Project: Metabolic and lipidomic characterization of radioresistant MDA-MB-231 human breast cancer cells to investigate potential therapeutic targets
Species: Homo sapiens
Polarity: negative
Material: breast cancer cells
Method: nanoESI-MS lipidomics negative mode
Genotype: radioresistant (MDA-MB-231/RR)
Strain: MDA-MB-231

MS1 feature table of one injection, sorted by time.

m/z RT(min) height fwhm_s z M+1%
818.3 1.17 4.9e3 3 1 51
1037.2 1.17 4.7e3 1 - -
626.0 1.17 4.4e3 5 - -
1086.6 1.17 4.3e3 1 - -
1059.8 1.17 4.2e3 1 1 75
1063.1 1.17 4.1e3 1 - -
605.1 1.17 4.1e3 1 - -
1086.7 1.17 4.0e3 8 - -
1085.0 1.17 3.9e3 1 - -
888.6 1.17 3.8e3 1 - -
1084.7 1.17 3.7e3 1 - -
1113.1 1.17 3.5e3 1 1 66
1082.8 1.17 3.5e3 2 1 93
830.5 1.17 3.5e3 1 - -
1053.9 1.17 3.4e3 1 - -
1054.3 1.17 3.4e3 2 - -
782.7 1.17 3.4e3 2 - -
1094.9 1.17 3.3e3 2 1 74
746.5 1.17 3.3e3 3 - -
1097.1 1.17 3.3e3 2 1 88
813.5 1.17 3.3e3 1 - -
716.6 1.17 3.3e3 2 - -
1036.2 1.17 3.2e3 1 - -
1014.4 1.17 3.1e3 1 - -
782.0 1.17 3.0e3 2 - -
837.8 1.17 3.0e3 1 - -
654.6 1.17 3.0e3 1 - -
1080.1 1.17 3.0e3 2 - -
818.1 1.17 3.0e3 2 1 83
1089.6 1.17 3.0e3 2 - -
655.9 1.17 2.9e3 6 - -
766.5 1.17 2.9e3 1 - -
833.8 1.17 6.4e3 1 - -
588.4 1.17 6.3e3 4 - -
834.2 1.17 6.0e3 1 - -
810.5 1.17 5.2e3 2 1 83
836.0 1.17 5.0e3 1 1 58
550.4 1.17 4.8e3 1 - -
615.0 1.17 4.1e3 1 - -
1061.7 1.17 3.5e3 4 - -
599.5 1.17 3.3e3 3 - -
804.9 1.17 3.3e3 2 - -
637.2 1.17 3.3e3 1 - -
648.1 1.17 3.2e3 2 - -
639.2 1.17 3.2e3 1 - -
1111.3 1.17 3.2e3 1 1 74
656.2 1.17 2.9e3 8 - -
831.8 1.17 7.9e3 1 1 81
596.0 1.17 7.8e3 2 - -
833.2 1.17 7.2e3 1 1 82
783.6 1.17 6.8e3 1 - -
606.4 1.17 6.6e3 1 - -
1064.0 1.17 5.3e3 1 - -
630.6 1.17 5.3e3 3 - -
1037.4 1.17 5.2e3 1 1 79
1061.5 1.17 4.8e3 1 1 103
805.2 1.17 4.7e3 1 - -
580.9 1.17 4.5e3 4 - -
718.4 1.17 4.4e3 2 - -
804.7 1.17 4.3e3 1 - -
1035.8 1.17 4.2e3 1 - -
1088.6 1.17 4.2e3 2 1 66
533.3 1.17 3.7e3 1 - -
830.1 1.17 3.6e3 1 - -
782.3 1.17 3.4e3 1 - -
774.3 1.17 3.3e3 1 - -
507.2 1.17 3.1e3 1 - -
638.5 1.17 3.1e3 1 - -
1115.0 1.17 3.1e3 1 - -
612.4 1.17 8.2e3 2 - -
609.9 1.17 8.0e3 1 - -
759.2 1.17 7.9e3 1 - -
1066.2 1.17 7.6e3 1 - -
887.6 1.17 6.8e3 1 - -
831.2 1.17 6.6e3 1 - -
1062.5 1.17 6.1e3 1 1 80
632.2 1.17 5.1e3 1 - -
550.1 1.17 5.1e3 5 - -
757.4 1.17 4.7e3 1 - -
1084.4 1.17 4.4e3 1 1 70
863.6 1.17 4.3e3 2 1 53
1062.0 1.17 4.1e3 1 - -
635.1 1.17 4.1e3 7 - -
552.0 1.17 4.0e3 3 - -
830.8 1.17 3.8e3 1 - -
1083.4 1.17 3.8e3 1 - -
747.4 1.17 3.6e3 2 - -
1061.2 1.17 3.5e3 2 - -
783.1 1.17 3.5e3 1 - -
861.5 1.17 3.5e3 2 - -
1053.0 1.17 3.2e3 2 - -
722.5 1.17 3.2e3 1 - -
598.7 1.17 3.2e3 1 - -
556.0 1.17 3.2e3 5 - -
844.3 1.17 3.0e3 3 - -
508.1 1.17 3.0e3 6 - -
883.7 1.17 3.0e3 1 - -
775.5 1.17 2.9e3 2 - -
829.3 1.17 2.9e3 3 - -
592.1 1.18 6.7e3 3 - -
